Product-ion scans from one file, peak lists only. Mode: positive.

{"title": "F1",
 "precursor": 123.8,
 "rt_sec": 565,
 "mass": [105.8, 106.8, 80.9, 94.9, 111.2, 81.9, 102.3, 104.9, 82.9, 123.9, 112.0, 96.0, 113.3, 57.0, 113.9, 99.8, 74.1, 78.8, 66.9, 79.9, 100.8, 114.4, 59.8, 121.0, 70.0],
 "intensity": [100, 50, 41, 25, 19, 16, 15, 14, 7, 7, 6, 6, 4, 4, 4, 3, 3, 3, 3, 3, 3, 2, 1, 1, 1]}

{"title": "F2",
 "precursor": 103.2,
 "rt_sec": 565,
 "mass": [90.3, 91.0, 81.4, 81.9, 99.3, 84.9, 83.9, 73.9, 59.8, 82.5, 71.9],
 "intensity": [100, 45, 28, 11, 10, 8, 8, 4, 2, 1, 1]}

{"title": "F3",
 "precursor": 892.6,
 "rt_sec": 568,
 "mass": [873.5, 843.4, 874.4, 863.5, 844.7, 825.1, 824.2, 861.2, 846.7, 823.6, 872.9, 866.9, 875.2, 865.4, 868.3, 857.6, 858.9, 866.0, 867.7, 851.0, 848.4, 845.6, 876.0, 834.6, 855.4, 779.0, 757.1, 847.7],
 "intensity": [100, 43, 43, 25, 19, 16, 15, 14, 12, 10, 9, 8, 8, 8, 7, 7, 6, 5, 5, 5, 5, 4, 4, 4, 4, 2, 2, 2]}

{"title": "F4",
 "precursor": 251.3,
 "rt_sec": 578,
 "mass": [233.0, 190.9, 223.1, 234.0, 232.1, 189.9, 121.9, 166.0, 206.3, 205.1, 222.1, 110.0, 189.0, 208.1, 204.1, 195.0, 241.6, 207.1, 182.8, 221.0, 114.8, 209.1, 135.9, 182.0, 214.8, 241.1, 149.0, 193.1],
 "intensity": [100, 91, 63, 50, 39, 37, 29, 21, 19, 14, 13, 12, 11, 11, 11, 10, 10, 10, 10, 9, 8, 8, 8, 7, 7, 7, 7, 7]}

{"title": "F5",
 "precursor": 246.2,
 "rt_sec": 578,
 "mass": [217.0, 180.9, 228.0, 230.0, 119.9, 227.0, 176.8, 229.0, 202.0, 117.9, 218.0, 200.0, 199.0, 171.0, 201.1, 155.9, 231.1, 185.9, 108.8, 203.1, 185.1, 218.9, 188.9, 232.1, 204.8, 182.0, 121.0, 90.9],
 "intensity": [100, 70, 60, 57, 52, 50, 43, 43, 42, 39, 18, 17, 16, 15, 14, 12, 12, 11, 11, 9, 9, 8, 7, 7, 7, 6, 6, 6]}

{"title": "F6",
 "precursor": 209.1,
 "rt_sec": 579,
 "mass": [140.0, 190.9, 189.9, 181.0, 181.9, 192.0, 188.6, 166.0, 180.1, 124.9, 153.0, 173.1, 164.0, 166.9, 149.1, 184.9, 150.9, 120.9, 140.9, 95.0, 163.0, 168.0, 196.6, 199.1, 186.1, 139.0, 83.9, 138.0],
 "intensity": [100, 84, 67, 47, 27, 24, 19, 16, 16, 16, 14, 12, 10, 10, 10, 9, 8, 7, 7, 6, 6, 6, 5, 5, 4, 4, 4, 4]}

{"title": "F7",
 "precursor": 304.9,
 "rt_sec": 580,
 "mass": [295.0, 176.0, 287.2, 295.7, 245.0, 262.0, 288.1, 294.5, 236.9, 286.1, 258.1, 174.0, 259.1, 281.7, 257.1, 276.1, 263.0, 212.1, 246.1, 279.5, 261.0, 215.1, 260.1, 274.9, 296.5, 277.0, 285.5, 272.6],
 "intensity": [100, 64, 56, 54, 37, 32, 18, 17, 15, 15, 13, 12, 12, 9, 9, 7, 7, 7, 6, 6, 4, 4, 4, 4, 3, 3, 3, 3]}

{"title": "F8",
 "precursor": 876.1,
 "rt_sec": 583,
 "mass": [857.4, 827.5, 847.5, 859.5, 671.3, 856.3, 807.0, 845.7, 858.7, 828.4, 829.5, 858.1, 852.0, 852.9, 647.4, 564.3, 816.7, 843.1, 815.0, 848.5, 808.9, 839.6, 831.2, 832.6, 849.4, 558.1, 845.0, 639.4],
 "intensity": [100, 45, 35, 17, 14, 11, 9, 8, 8, 7, 7, 7, 5, 4, 3, 3, 3, 3, 3, 3, 3, 2, 2, 2, 2, 2, 2, 2]}

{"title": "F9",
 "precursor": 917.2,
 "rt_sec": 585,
 "mass": [897.3, 898.5, 858.2, 871.2, 885.7, 894.3, 874.7, 847.7, 886.4, 867.5, 883.9, 899.4, 848.5, 857.0, 892.9, 894.8, 900.9, 849.7, 889.1, 902.9, 869.0, 828.8, 870.2, 855.7, 852.8, 887.5, 853.5, 861.4],
 "intensity": [100, 69, 15, 14, 14, 13, 13, 13, 11, 11, 10, 9, 8, 5, 5, 4, 4, 4, 4, 3, 2, 2, 2, 2, 2, 2, 2, 2]}

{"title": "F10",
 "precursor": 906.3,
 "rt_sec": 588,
 "mass": [887.0, 887.6, 872.6, 888.4, 877.1, 857.4, 862.0, 859.6, 876.4, 886.4, 838.7, 824.5, 651.0, 875.4, 889.0, 889.9, 877.7, 837.5, 860.7, 870.8, 741.4, 778.5, 858.9, 839.4, 867.0, 882.0, 644.8],
 "intensity": [100, 87, 46, 45, 34, 25, 19, 19, 16, 15, 15, 14, 14, 13, 12, 12, 10, 10, 10, 10, 9, 9, 9, 5, 5, 4, 4]}

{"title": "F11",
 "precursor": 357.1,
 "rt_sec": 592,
 "mass": [289.0, 338.0, 339.0, 290.0, 164.9, 285.9, 340.1, 312.1, 288.0, 352.5, 311.2, 296.1, 310.1, 188.7, 197.5, 272.2, 267.0, 268.1, 329.9, 227.1, 210.2, 307.6, 326.3, 313.5, 285.1, 286.7, 153.2, 347.2],
 "intensity": [100, 91, 71, 71, 39, 32, 30, 29, 26, 20, 19, 17, 14, 14, 13, 13, 11, 11, 9, 8, 8, 7, 7, 7, 7, 7, 5, 5]}

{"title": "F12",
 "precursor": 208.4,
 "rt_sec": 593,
 "mass": [139.9, 189.9, 189.1, 190.9, 181.0, 180.1, 192.0, 125.0, 137.0, 166.0, 184.9, 121.0, 179.0, 163.9, 153.0, 166.9, 84.0, 151.1, 187.0, 198.4, 164.9, 149.1, 173.2, 195.8, 193.1, 199.0, 162.1, 163.0],
 "intensity": [100, 79, 36, 34, 34, 16, 15, 14, 12, 10, 10, 9, 9, 8, 7, 7, 7, 6, 6, 5, 5, 5, 5, 5, 5, 4, 4, 4]}

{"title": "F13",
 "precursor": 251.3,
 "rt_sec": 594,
 "mass": [233.1, 190.9, 234.0, 223.1, 232.1, 190.0, 122.0, 166.0, 241.3, 204.1, 192.9, 206.2, 194.2, 204.9, 136.0, 208.1, 188.9, 242.2, 110.0, 178.2, 180.5, 182.8, 220.0, 222.1, 235.2, 209.1, 243.3, 214.1],
 "intensity": [100, 92, 60, 55, 35, 33, 30, 27, 24, 21, 18, 15, 15, 15, 12, 12, 11, 11, 11, 10, 9, 9, 8, 7, 7, 7, 7, 7]}

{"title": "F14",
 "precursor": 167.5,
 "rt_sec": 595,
 "mass": [125.9, 148.9, 139.1, 120.9, 140.0, 125.0, 149.9, 107.0, 109.0, 123.0, 143.8, 110.9, 84.0, 94.9, 98.0, 97.0, 122.0, 136.9, 155.0, 119.9, 151.0, 124.0, 131.0, 152.9, 157.0, 157.8, 137.9, 101.0],
 "intensity": [100, 67, 32, 29, 16, 15, 13, 11, 9, 9, 9, 6, 6, 6, 5, 5, 4, 4, 3, 3, 3, 3, 2, 2, 2, 2, 2, 2]}

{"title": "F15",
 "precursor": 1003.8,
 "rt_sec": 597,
 "mass": [986.3, 985.2, 947.6, 984.3, 987.2, 924.4, 959.2, 936.8, 972.4, 990.2, 980.4, 934.8, 947.0, 970.0, 956.0, 881.4, 873.4, 882.4, 936.1, 982.8, 973.7, 939.4, 763.9, 959.7, 811.9, 979.5, 981.4, 977.4],
 "intensity": [100, 94, 57, 56, 52, 51, 33, 31, 30, 26, 25, 24, 24, 23, 19, 19, 18, 17, 16, 15, 14, 13, 13, 12, 12, 12, 11, 11]}

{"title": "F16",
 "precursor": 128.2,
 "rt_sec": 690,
 "mass": [108.9, 98.9, 82.9, 110.0, 85.0, 111.0, 100.0, 86.0, 56.9, 81.0, 69.0, 71.0, 96.9, 82.0, 84.0],
 "intensity": [100, 22, 22, 16, 12, 11, 7, 5, 5, 4, 4, 4, 3, 3, 2]}

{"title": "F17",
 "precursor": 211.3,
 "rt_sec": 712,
 "mass": [183.0, 85.9, 69.9, 193.0, 194.1, 155.0, 149.1, 184.0, 166.2, 167.1, 165.0, 175.1, 168.0, 138.0, 127.0, 169.0, 104.9, 109.0, 192.0, 151.1, 195.1, 141.1, 133.1, 137.1, 123.1, 95.0],
 "intensity": [100, 37, 26, 25, 22, 10, 5, 5, 5, 5, 4, 4, 4, 3, 3, 3, 3, 2, 2, 2, 2, 2, 1, 1, 1, 1]}

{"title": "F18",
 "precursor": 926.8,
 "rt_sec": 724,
 "mass": [909.4, 907.2, 908.3, 897.4, 763.7, 843.0, 665.3, 883.0, 741.1, 584.0, 852.0, 882.0, 754.4, 811.4, 606.1, 611.4, 740.1, 885.9, 836.4, 764.8, 840.1, 904.5, 852.8, 702.1, 896.4, 799.3, 499.2, 910.4],
 "intensity": [100, 43, 38, 21, 16, 15, 13, 13, 12, 12, 10, 10, 9, 8, 8, 7, 7, 7, 7, 6, 6, 5, 5, 5, 5, 5, 5, 5]}

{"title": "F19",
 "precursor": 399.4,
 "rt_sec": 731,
 "mass": [382.0, 250.1, 381.2, 380.2, 298.1, 206.9, 270.0, 383.0, 229.9, 207.9, 283.1, 284.1, 354.1, 331.0, 245.9, 301.1, 195.1, 355.2, 266.2, 248.0, 356.1, 309.0, 315.1, 271.2, 285.1, 353.2, 269.1, 339.0],
 "intensity": [100, 41, 31, 26, 19, 13, 12, 6, 6, 4, 4, 4, 3, 3, 2, 2, 2, 2, 2, 2, 2, 2, 2, 2, 2, 2, 2, 2]}

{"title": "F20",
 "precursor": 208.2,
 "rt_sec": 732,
 "mass": [189.9, 181.0, 140.0, 190.9, 124.9, 122.8, 192.0, 188.9, 166.0, 83.9, 152.9, 164.0, 179.0, 137.1, 162.9, 136.1, 161.0, 177.9, 70.0, 176.9, 199.1, 161.9, 195.5, 151.1, 179.9, 120.9, 149.0, 165.1],
 "intensity": [100, 36, 20, 19, 17, 15, 15, 12, 11, 11, 8, 6, 6, 6, 3, 3, 3, 3, 3, 2, 2, 2, 2, 2, 2, 2, 2, 2]}

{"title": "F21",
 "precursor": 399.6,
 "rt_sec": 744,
 "mass": [382.0, 250.0, 298.0, 381.1, 380.2, 383.0, 270.0, 338.8, 230.0, 271.1, 284.1, 207.9, 309.0, 285.1, 331.1, 219.1, 356.1, 283.1, 264.0, 209.0, 299.1, 369.1, 136.0, 354.1, 246.0, 279.2, 237.2, 266.2],
 "intensity": [100, 71, 35, 29, 18, 15, 12, 5, 4, 4, 4, 4, 4, 3, 3, 3, 3, 3, 3, 2, 2, 2, 2, 2, 2, 2, 2, 2]}

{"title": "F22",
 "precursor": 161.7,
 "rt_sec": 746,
 "mass": [83.8, 59.9, 102.9, 129.9, 143.9, 142.9, 101.9, 132.9, 114.9, 89.8, 84.9, 86.0, 151.8, 144.9, 131.2, 100.9, 118.0, 149.1, 116.0, 135.1, 119.1, 55.9, 152.5],
 "intensity": [100, 57, 47, 45, 32, 21, 15, 13, 7, 6, 4, 4, 4, 3, 2, 2, 2, 2, 1, 1, 1, 1, 1]}

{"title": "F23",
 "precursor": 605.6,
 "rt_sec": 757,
 "mass": [587.1, 588.1, 330.0, 348.0, 355.0, 560.1, 589.0, 331.0, 572.0, 557.0, 561.1, 481.0, 349.0, 586.0, 346.9, 558.0, 573.1, 356.0, 531.1, 345.1, 575.0, 574.1, 346.0, 332.0, 328.1],
 "intensity": [100, 53, 33, 15, 10, 9, 9, 6, 5, 5, 5, 3, 3, 3, 2, 2, 2, 2, 2, 2, 2, 2, 2, 1, 1]}

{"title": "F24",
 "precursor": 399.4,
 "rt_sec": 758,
 "mass": [250.0, 382.0, 298.1, 381.1, 380.1, 383.1, 270.0, 218.9, 264.1, 355.3, 283.1, 252.0, 285.1, 135.9, 330.9, 230.0, 206.9, 354.1, 266.1, 284.1, 309.1, 271.1, 356.0, 390.5, 269.0, 118.0, 301.3, 363.1],
 "intensity": [100, 49, 41, 21, 21, 7, 6, 5, 3, 3, 3, 3, 3, 3, 3, 3, 3, 2, 2, 2, 2, 2, 2, 2, 2, 2, 2, 2]}

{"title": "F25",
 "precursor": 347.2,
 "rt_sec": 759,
 "mass": [329.1, 196.9, 225.1, 203.1, 273.2, 306.2, 285.2, 311.1, 267.2, 110.0, 331.2, 127.9, 130.3, 157.1, 304.2, 185.0, 216.3, 330.4, 262.9, 299.2, 329.8, 305.2, 115.0, 250.9, 281.1, 303.4],
 "intensity": [100, 23, 19, 16, 13, 12, 12, 11, 8, 8, 7, 7, 7, 6, 6, 5, 5, 4, 4, 4, 4, 4, 3, 3, 3, 2]}

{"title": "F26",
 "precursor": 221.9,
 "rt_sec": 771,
 "mass": [203.0, 204.0, 163.0, 174.9, 205.1, 178.1, 176.1, 162.1, 177.1, 213.7, 192.9, 212.0, 92.0, 151.1, 118.1, 136.9, 185.9, 194.2, 190.9, 74.0, 200.1, 153.0, 213.1, 149.1, 86.0, 120.0, 145.7, 165.0],
 "intensity": [100, 48, 31, 26, 18, 14, 11, 11, 9, 8, 7, 7, 6, 6, 6, 6, 5, 4, 4, 4, 4, 3, 3, 3, 3, 3, 3, 3]}

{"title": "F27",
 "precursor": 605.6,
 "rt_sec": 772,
 "mass": [587.0, 588.0, 330.0, 348.0, 355.0, 560.1, 589.0, 331.0, 572.0, 557.0, 561.1, 586.0, 349.0, 356.1, 347.1, 481.1, 573.0, 558.1, 345.0, 345.9, 531.0, 575.0, 328.1, 574.1, 515.1, 590.0],
 "intensity": [100, 55, 35, 17, 11, 10, 8, 7, 6, 5, 4, 3, 3, 2, 2, 2, 2, 2, 2, 2, 2, 2, 1, 1, 1, 1]}

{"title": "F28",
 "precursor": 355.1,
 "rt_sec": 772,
 "mass": [328.0, 345.7, 329.0, 346.9, 331.1, 346.3, 313.9, 339.7, 344.6, 329.8],
 "intensity": [100, 86, 24, 12, 9, 5, 3, 2, 2, 2]}

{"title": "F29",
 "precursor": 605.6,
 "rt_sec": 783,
 "mass": [587.0, 588.0, 330.0, 347.9, 354.9, 560.1, 589.0, 572.0, 331.0, 557.0, 561.1, 586.0, 349.0, 481.0, 347.0, 345.0, 558.0, 356.0, 345.9, 573.1, 328.0, 315.0, 575.1, 515.0, 532.1, 531.1, 589.9, 576.2],
 "intensity": [100, 56, 35, 17, 11, 10, 8, 6, 6, 5, 4, 4, 3, 2, 2, 2, 2, 2, 2, 2, 2, 2, 2, 2, 1, 1, 1, 1]}

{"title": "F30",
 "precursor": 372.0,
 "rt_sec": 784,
 "mass": [254.1, 118.0, 255.1, 192.0, 281.0, 191.0, 223.9, 118.9, 353.1],
 "intensity": [100, 22, 12, 9, 4, 2, 2, 2, 1]}

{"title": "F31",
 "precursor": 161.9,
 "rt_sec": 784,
 "mass": [83.9, 59.9, 102.8, 130.0, 143.9, 142.9, 101.9, 132.8, 89.8, 114.9, 84.9, 145.0, 117.8, 101.0, 151.7, 85.9, 119.0, 135.1, 131.0, 115.9, 149.4, 152.7, 104.9, 133.9, 98.0],
 "intensity": [100, 75, 64, 41, 37, 21, 20, 14, 9, 5, 5, 4, 4, 4, 3, 3, 2, 2, 2, 2, 2, 1, 1, 1, 1]}

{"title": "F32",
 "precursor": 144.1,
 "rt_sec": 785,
 "mass": [97.9, 83.9, 114.9, 101.9, 124.9, 101.0, 116.0, 125.9, 96.8, 55.9, 113.9, 87.9, 82.8, 68.9, 103.1, 126.9, 79.8, 71.8],
 "intensity": [100, 93, 38, 30, 18, 16, 15, 8, 6, 5, 4, 4, 3, 2, 2, 2, 1, 1]}

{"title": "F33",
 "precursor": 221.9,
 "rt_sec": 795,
 "mass": [203.0, 162.9, 203.9, 175.1, 178.1, 204.8, 200.4, 176.9, 176.0, 193.0, 135.1, 213.6, 151.1, 149.9, 92.1, 209.7, 185.9, 119.0, 128.1, 118.1, 140.9, 191.0, 120.9, 212.2, 213.0, 149.1, 122.9, 208.2],
 "intensity": [100, 58, 44, 21, 21, 20, 15, 14, 11, 8, 8, 8, 7, 7, 7, 7, 6, 5, 5, 5, 4, 4, 4, 4, 3, 3, 3, 3]}

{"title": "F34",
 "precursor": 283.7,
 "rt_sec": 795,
 "mass": [153.9, 151.9, 265.0, 192.7, 273.5, 266.0, 150.1, 151.0, 274.2, 154.9, 218.9, 267.2, 247.0, 168.9, 183.0, 191.9, 223.1, 152.9, 240.0, 139.9, 238.1, 193.5, 170.0, 248.0, 196.9, 237.3, 185.0, 225.0],
 "intensity": [100, 81, 76, 34, 18, 17, 12, 11, 6, 6, 6, 5, 4, 3, 3, 3, 2, 2, 2, 2, 2, 2, 1, 1, 1, 1, 1, 1]}

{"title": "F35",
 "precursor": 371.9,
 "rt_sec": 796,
 "mass": [254.0, 118.0, 255.1, 192.0, 281.0, 223.9, 190.9, 281.7, 119.0, 353.2],
 "intensity": [100, 21, 12, 5, 4, 2, 2, 1, 1, 1]}

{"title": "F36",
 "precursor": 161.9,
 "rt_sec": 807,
 "mass": [83.9, 59.9, 102.9, 130.0, 143.9, 142.9, 101.9, 132.9, 89.8, 114.9, 135.0, 86.0, 144.8, 84.9, 117.9, 116.0, 101.0, 134.0, 130.9, 55.8, 153.0, 151.5, 118.8, 95.0],
 "intensity": [100, 67, 47, 44, 35, 26, 18, 13, 10, 8, 7, 4, 4, 3, 3, 2, 2, 2, 2, 2, 1, 1, 1, 1]}

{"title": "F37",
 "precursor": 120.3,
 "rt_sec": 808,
 "mass": [58.8, 73.9, 101.9, 59.9, 57.8, 107.8, 72.8, 103.0, 100.9, 93.0, 116.8, 92.5, 105.2],
 "intensity": [100, 62, 54, 48, 28, 4, 4, 4, 3, 2, 2, 2, 1]}

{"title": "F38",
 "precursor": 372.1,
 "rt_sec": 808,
 "mass": [254.1, 117.9, 255.1, 192.0, 281.0, 223.9, 326.9, 118.9, 281.6],
 "intensity": [100, 19, 11, 8, 4, 2, 1, 1, 1]}

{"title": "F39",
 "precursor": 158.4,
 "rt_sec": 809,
 "mass": [113.9, 112.9, 111.9, 73.9, 74.9, 114.9, 98.8, 131.9, 130.8, 96.7, 72.8, 97.8, 141.1, 70.8, 111.0, 99.9, 69.9],
 "intensity": [100, 56, 30, 15, 7, 6, 6, 4, 2, 2, 2, 2, 1, 1, 1, 1, 1]}

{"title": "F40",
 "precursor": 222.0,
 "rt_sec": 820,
 "mass": [203.0, 162.8, 204.0, 175.0, 205.1, 177.1, 191.9, 200.1, 195.0, 161.0, 178.1, 209.5, 91.9, 192.8, 180.1, 86.1, 176.1, 186.1, 194.1, 157.0, 200.9, 161.8, 152.0, 148.9, 150.1, 210.6, 134.1, 71.8],
 "intensity": [100, 94, 73, 46, 30, 16, 13, 12, 11, 10, 9, 9, 8, 8, 8, 7, 7, 6, 5, 5, 5, 5, 5, 4, 4, 4, 4, 4]}

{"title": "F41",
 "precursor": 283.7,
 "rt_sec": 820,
 "mass": [153.9, 151.9, 265.0, 192.7, 273.7, 266.0, 150.9, 150.0, 218.9, 192.0, 155.0, 267.1, 153.0, 194.1, 223.1, 247.0, 237.9, 193.5, 169.1, 248.1, 183.9, 255.2, 274.9, 165.9, 240.1, 236.9, 239.1, 225.2],
 "intensity": [100, 91, 87, 51, 24, 20, 9, 9, 8, 7, 6, 5, 3, 3, 3, 3, 2, 2, 2, 2, 2, 2, 2, 2, 2, 2, 1, 1]}

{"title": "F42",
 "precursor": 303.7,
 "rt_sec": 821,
 "mass": [294.5, 256.9, 295.2, 245.0, 262.0, 287.1, 122.8, 258.1, 295.8, 286.2, 285.1, 281.0, 276.1, 279.0, 256.2, 244.0, 281.7, 173.9, 259.0, 271.9, 288.0, 279.7, 212.4, 185.0, 271.0, 261.0, 260.2, 273.0],
 "intensity": [100, 81, 25, 20, 19, 18, 12, 11, 10, 10, 8, 7, 5, 4, 4, 4, 3, 2, 2, 2, 2, 2, 1, 1, 1, 1, 1, 1]}

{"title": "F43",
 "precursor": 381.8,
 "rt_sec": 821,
 "mass": [363.2, 364.1, 290.8, 140.0, 235.0, 336.0, 267.0, 275.7, 334.9, 338.1, 290.0, 262.0, 155.8, 320.9, 251.1, 158.1, 368.5, 234.1, 322.1, 314.0, 265.2, 250.2, 365.3, 268.3, 209.8, 297.1, 269.2, 238.1],
 "intensity": [100, 56, 51, 34, 31, 29, 23, 20, 20, 18, 17, 17, 16, 15, 13, 13, 12, 12, 12, 11, 11, 11, 10, 10, 9, 8, 8, 8]}

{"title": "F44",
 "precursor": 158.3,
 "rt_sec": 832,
 "mass": [113.8, 112.9, 111.9, 73.9, 74.9, 98.8, 114.8, 131.8, 130.9, 96.8, 140.9, 72.8, 69.9, 97.8, 70.8, 99.9, 110.9],
 "intensity": [100, 61, 30, 15, 8, 6, 6, 3, 3, 3, 2, 2, 2, 2, 2, 1, 1]}

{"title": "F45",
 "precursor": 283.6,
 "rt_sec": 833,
 "mass": [153.9, 151.9, 265.0, 192.5, 273.5, 193.0, 266.1, 150.1, 192.0, 151.0, 274.1, 154.9, 219.1, 169.0, 267.1, 247.0, 223.0, 264.0, 153.0, 193.6, 248.1, 169.9, 237.9, 256.0, 239.2, 194.2, 274.6, 253.0],
 "intensity": [100, 73, 67, 28, 20, 18, 14, 13, 12, 11, 6, 4, 4, 4, 3, 3, 2, 2, 2, 2, 2, 2, 2, 1, 1, 1, 1, 1]}

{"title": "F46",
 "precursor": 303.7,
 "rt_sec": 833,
 "mass": [294.5, 256.9, 295.3, 262.1, 245.0, 287.1, 294.0, 258.0, 285.1, 122.8, 286.1, 281.0, 276.0, 256.2, 244.0, 259.0, 296.2, 278.9, 174.0, 271.2, 284.1, 260.0, 288.0, 281.6, 272.0, 262.8, 279.8, 185.0],
 "intensity": [100, 66, 38, 26, 25, 23, 12, 12, 11, 11, 9, 7, 5, 5, 4, 3, 3, 3, 3, 3, 3, 2, 2, 2, 2, 2, 2, 1]}

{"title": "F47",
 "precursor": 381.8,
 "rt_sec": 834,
 "mass": [363.1, 335.7, 267.0, 362.2, 275.9, 235.1, 291.3, 364.3, 363.8, 250.0, 284.9, 338.3, 290.7, 334.9, 140.0, 253.1, 313.1, 298.1, 305.9, 314.0, 156.0, 337.2, 251.2, 365.3, 283.3, 351.9, 358.8, 266.0],
 "intensity": [100, 80, 61, 50, 49, 42, 38, 37, 34, 34, 33, 33, 32, 28, 26, 25, 23, 21, 20, 20, 20, 19, 19, 17, 17, 17, 17, 16]}

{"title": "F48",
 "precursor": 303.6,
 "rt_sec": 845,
 "mass": [294.6, 256.9, 262.1, 295.1, 245.1, 287.1, 258.0, 295.7, 294.0, 256.3, 285.1, 286.0, 122.8, 281.2, 276.0, 279.0, 244.0, 284.1, 259.0, 173.9, 212.3, 271.3, 288.0, 272.1, 261.2, 260.1, 185.1, 277.0],
 "intensity": [100, 47, 25, 24, 23, 23, 14, 12, 11, 11, 9, 9, 8, 7, 5, 5, 5, 4, 4, 3, 2, 2, 2, 2, 2, 2, 2, 2]}

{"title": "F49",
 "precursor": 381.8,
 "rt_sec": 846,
 "mass": [363.1, 364.0, 290.9, 335.9, 267.0, 283.1, 337.2, 365.3, 337.9, 362.1, 285.1, 345.0, 234.2, 335.0, 140.0, 264.0, 191.0, 290.1, 156.0, 235.1, 250.2, 275.8, 313.8, 207.1, 265.1, 253.2, 352.4, 297.0],
 "intensity": [100, 76, 58, 49, 38, 25, 25, 16, 16, 15, 14, 14, 12, 12, 11, 11, 11, 10, 10, 10, 10, 9, 9, 8, 8, 8, 8, 7]}

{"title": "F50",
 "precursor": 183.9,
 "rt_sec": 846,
 "mass": [165.9, 164.9, 124.8, 174.4, 138.0, 171.4, 104.0, 136.9, 155.0, 139.9, 123.0, 175.1, 162.6, 142.9, 112.0, 166.9, 156.1, 152.9, 88.9, 153.7, 160.4, 97.0, 172.1, 173.9, 105.1, 142.0, 168.1, 161.1],
 "intensity": [100, 90, 54, 39, 31, 17, 14, 11, 10, 8, 8, 7, 7, 7, 6, 6, 6, 6, 5, 5, 4, 3, 3, 3, 3, 3, 3, 3]}

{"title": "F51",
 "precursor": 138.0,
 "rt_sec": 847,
 "mass": [95.0, 119.9, 96.1, 108.2, 92.9, 110.0, 72.9],
 "intensity": [100, 31, 21, 12, 10, 10, 3]}

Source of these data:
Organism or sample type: Streptomyces roseosporus
Instrument: LTQ FT
Sample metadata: extract: polar; treatment: actinobacterial signaling metabolite (HYM); material: colony on agar; method: nanoDESI-MS, LTQ FT; medium: agar medium; time: day 4
Study: Streptomyces roseosporus vs. bacterial signaling metabolite
